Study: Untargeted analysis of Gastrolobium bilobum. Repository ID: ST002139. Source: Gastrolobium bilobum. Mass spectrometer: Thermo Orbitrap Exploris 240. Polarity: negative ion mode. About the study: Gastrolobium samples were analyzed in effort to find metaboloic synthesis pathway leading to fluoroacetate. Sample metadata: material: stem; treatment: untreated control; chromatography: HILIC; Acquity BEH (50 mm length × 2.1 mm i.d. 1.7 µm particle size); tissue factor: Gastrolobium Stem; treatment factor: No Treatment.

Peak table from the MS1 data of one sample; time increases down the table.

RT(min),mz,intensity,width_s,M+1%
1.04,272.9349,3.5e5,7,-
1.04,112.0121,1.6e5,7,-
1.04,63.5043,8.7e4,3,-
1.04,280.9158,1.6e5,5,-
1.04,78.9190,1.3e5,3,-
1.04,197.0067,1.2e5,5,-
1.04,430.9870,1.1e5,4,-
1.04,183.9865,1.0e5,4,-
1.04,202.0724,6.9e4,2,-
1.04,365.0675,5.4e4,1,-
1.05,222.7648,3.1e5,3,-
1.05,356.0128,3.0e5,7,-
1.05,182.9702,2.5e5,5,-
1.05,517.2111,7.9e4,2,-
1.05,56.7495,6.8e4,3,-
1.05,400.9449,5.1e5,4,-
1.05,100.0121,2.9e5,7,-
1.05,180.8129,2.2e5,3,-
1.05,307.9346,1.5e5,6,-
1.05,346.0157,1.2e5,2,-
1.05,325.1846,1.1e5,3,-
1.05,238.0092,8.6e4,2,-
1.05,371.0044,8.0e4,7,-
1.05,182.8104,7.4e4,2,-
1.06,254.9333,4.2e5,4,-
1.06,178.8152,4.2e5,4,-
1.06,256.9706,2.7e5,5,-
1.06,83.0138,2.0e5,5,-
1.06,117.0194,1.3e5,5,-
1.06,237.0092,3.6e5,5,-
1.06,224.7628,2.3e5,3,-
1.06,415.0130,1.5e5,4,-
1.06,220.7668,1.4e5,3,-
1.06,410.0213,1.0e5,3,-
1.06,503.1957,9.3e4,2,-
1.06,369.0075,8.3e4,2,-
1.06,241.9999,7.6e4,3,-
1.06,166.9962,3.8e5,6,-
1.06,176.8173,3.0e5,5,-
1.06,435.9582,2.0e5,5,-
1.06,129.9758,1.0e5,3,-
1.07,250.0027,2.5e5,7,-
1.07,259.0071,2.3e5,5,-
1.07,386.0728,9.2e4,2,-
1.07,297.1532,8.2e4,3,-
1.07,199.9604,7.4e4,5,-
1.07,329.0852,2.9e5,3,-
1.07,230.9978,2.1e5,1,-
1.07,115.0037,1.3e5,5,-
1.07,272.0260,1.3e5,3,-
1.07,257.0229,9.0e4,5,-
1.07,245.9840,7.5e4,1,-
1.07,252.9353,5.1e5,4,-
1.07,57.0346,5.0e5,7,-
1.07,71.0138,3.7e5,7,-
1.07,302.0664,1.1e5,2,-
1.07,477.1038,1.0e5,4,-
1.07,68.0016,1.3e5,3,-
1.07,228.0837,1.1e5,1,-
1.08,238.0286,5.3e5,7,-
1.08,174.0169,2.0e5,3,-
1.08,339.1046,1.8e5,3,-
1.08,147.0299,1.4e5,5,-
1.08,75.0087,1.2e5,5,-
1.08,93.0079,4.7e5,17,-
1.08,73.0295,1.6e5,4,-
1.08,239.0296,1.6e5,4,-
1.08,83.0138,1.9e5,3,-
1.08,337.0779,1.4e5,5,-
1.08,348.0152,6.9e4,1,-
1.09,382.0628,2.6e5,2,-
1.09,93.0206,1.5e5,4,-
1.09,88.0040,9.2e4,8,-
1.09,163.0248,8.7e4,3,-
1.09,336.9990,3.8e5,3,-
1.09,66.0098,9.1e4,1,-
1.09,357.0047,2.3e5,2,-
1.09,375.0155,1.1e5,5,-
1.09,221.0189,9.1e4,6,-
1.09,364.0524,4.2e5,2,-
1.09,145.0143,4.2e5,4,-
1.09,130.0227,1.8e5,6,-
1.09,101.0244,1.6e5,7,-
1.09,322.1144,1.5e5,2,-
1.09,68.9958,8.1e4,2,-
1.10,351.0569,2.2e5,3,-
1.10,266.0895,1.2e5,5,-
1.10,249.0253,7.6e4,2,-
1.10,314.1002,5.9e4,1,-
1.10,220.0180,3.6e5,6,-
1.10,224.0493,1.5e5,3,26
1.10,184.0746,7.8e4,3,-
1.10,80.0016,5.9e4,1,-
1.10,68.9957,5.7e4,1,-
1.10,127.0038,5.4e4,1,-
1.10,190.0357,3.2e5,4,-
1.10,134.0474,5.3e4,2,-
1.11,263.0409,2.8e5,2,-
1.11,236.0413,2.1e5,2,-
1.11,211.0937,1.4e5,3,-
1.11,102.0197,1.0e5,4,-
1.11,195.1067,4.6e5,2,17
1.11,296.9814,1.8e5,4,-
1.11,267.0356,8.5e4,2,-
1.11,282.0550,6.6e4,2,-
1.11,159.0299,3.0e5,2,-
1.11,380.0823,1.1e5,2,-
1.11,178.0438,8.6e4,2,-
1.11,82.9719,5.6e4,2,-
1.11,192.8406,5.0e4,4,-
1.12,281.0515,4.3e5,3,-
1.12,291.0336,3.2e5,3,-
1.12,294.0282,8.8e4,3,-
1.12,267.0721,7.3e4,1,-
1.12,162.9869,4.7e4,11,-
1.12,341.0303,7.4e4,2,-
1.12,365.0731,5.5e4,2,-
1.12,209.9893,5.2e4,2,-
1.12,435.2235,6.6e4,2,-
1.12,175.0611,5.9e4,3,-
1.12,304.0287,1.2e5,4,-
1.12,191.0561,7.7e4,2,-
1.12,302.0663,7.2e4,2,-
1.13,280.0310,1.8e5,2,-
1.13,215.0142,7.9e4,1,-
1.13,325.0775,5.9e4,2,-
1.13,321.0465,5.8e4,2,-
1.13,308.9842,4.9e4,2,-
1.13,240.0361,4.8e5,2,7
1.13,213.0171,2.0e5,2,-
1.13,311.0185,9.1e4,2,-
1.13,383.0824,8.1e4,1,-
1.13,117.0194,4.5e4,1,-
1.13,228.0838,1.7e5,2,-
1.13,340.9213,7.3e4,4,-
1.13,433.2078,6.3e4,2,-
1.13,272.9432,6.1e4,3,-
1.13,238.0092,5.4e4,4,-
1.13,262.9053,4.5e4,2,-
1.13,253.0314,2.0e5,7,-
1.13,230.9981,7.3e4,4,-
1.13,331.9477,6.4e4,3,-
1.13,436.8747,4.8e4,2,-
1.13,324.9580,4.6e4,1,-
1.13,450.1983,4.6e4,1,-
1.14,337.0187,6.2e4,5,-
1.14,209.0666,4.7e4,2,-
1.14,270.9461,6.4e4,2,-
1.14,289.9242,4.9e4,3,-
1.14,272.0259,1.7e5,5,-
1.14,226.0124,7.7e4,3,-
1.15,57.9757,4.8e4,2,-
1.15,417.0786,1.3e5,4,-
1.15,250.0027,1.2e5,2,-
1.15,371.0043,5.4e4,3,-
1.15,256.0197,3.8e5,5,-
1.15,347.0732,1.0e5,3,-
1.15,323.0233,7.4e4,3,-
1.15,287.1500,7.4e4,2,-
1.15,184.9928,4.5e4,2,-
1.15,129.9758,1.0e5,6,-
1.15,458.1514,7.4e4,3,-
1.15,441.1614,5.1e4,1,-
1.16,307.9347,9.7e4,3,-
1.16,330.0831,7.6e4,4,-
1.16,68.9958,8.7e4,2,-
1.16,333.0940,6.3e4,3,-
1.16,145.9418,5.0e4,1,-
1.16,327.0237,5.5e4,3,-
1.16,68.0016,1.5e5,1,-
1.16,311.0497,8.3e4,3,-
1.16,326.9033,6.1e4,1,-
1.16,318.0911,4.7e4,3,-
1.17,308.0625,2.9e5,3,-
1.17,388.9923,7.8e4,2,-
1.17,383.9903,5.7e4,3,-
1.17,281.0360,5.9e5,3,11
1.17,407.0520,4.3e5,3,-
1.17,317.0879,3.0e5,3,-
1.17,195.0510,2.2e5,7,-
1.17,332.0733,5.8e4,3,-
1.17,334.0781,1.5e5,2,-
1.17,143.0350,9.1e4,3,-
1.17,212.0412,8.0e4,5,-
1.17,275.9060,7.5e4,6,-
1.18,244.0657,2.9e5,3,22
1.18,302.0454,9.2e4,3,-
1.18,227.0532,7.0e4,7,-
1.18,280.0424,1.9e5,3,-
1.18,342.9869,1.5e5,3,-
1.18,148.9188,4.8e4,9,-
1.18,408.0552,6.8e4,3,-
1.18,433.1351,6.7e4,3,-
1.18,436.8745,5.0e4,4,-
1.18,339.0933,1.0e5,3,-
1.18,301.0929,8.7e4,2,-
1.18,325.1844,6.6e4,9,-
1.19,57.9757,5.8e4,3,-
1.19,227.0608,5.8e4,3,-
1.19,391.1362,5.5e4,2,-
